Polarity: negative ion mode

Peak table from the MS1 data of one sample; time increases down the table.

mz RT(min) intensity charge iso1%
527.244 6.39 6.1e0 - -
661.237 6.40 7.1e0 - -
617.266 6.41 2.5e1 - -
134.988 6.41 1.4e1 - -
494.083 6.41 1.2e1 - -
118.995 6.41 1.1e1 - -
509.946 6.41 8.5e0 - -
751.387 6.41 7.8e0 - -
759.313 6.41 3.0e0 - -
621.344 6.42 1.1e1 - -
112.986 6.42 7.1e0 - -
133.012 6.42 6.1e0 - -
591.298 6.42 4.1e0 - -
438.022 6.43 2.2e1 - -
115.922 6.44 3.0e1 - -
114.936 6.44 9.9e0 - -
118.925 6.44 5.1e0 - -
605.346 6.45 3.3e1 1 46
162.986 6.46 1.6e1 - -
447.174 6.46 1.2e1 - -
112.986 6.46 7.1e0 - -
118.991 6.47 9.1e0 - -
105.941 6.47 4.1e0 - -
563.335 6.48 1.5e1 - -
134.992 6.48 1.1e1 - -
645.262 6.48 5.1e0 - -
676.282 6.49 3.0e0 - -
127.871 6.49 6.1e0 - -
135.904 6.49 4.1e0 - -
172.866 6.50 6.1e0 - -
174.875 6.51 1.1e1 - -
494.110 6.51 9.1e0 - -
101.939 6.51 7.1e0 - -
479.118 6.52 1.8e1 - -
480.120 6.52 1.1e1 - -
183.011 6.52 1.1e1 - -
100.936 6.53 1.6e1 - -
103.920 6.53 1.3e1 - -
178.981 6.53 1.2e1 - -
127.929 6.53 5.1e0 - -
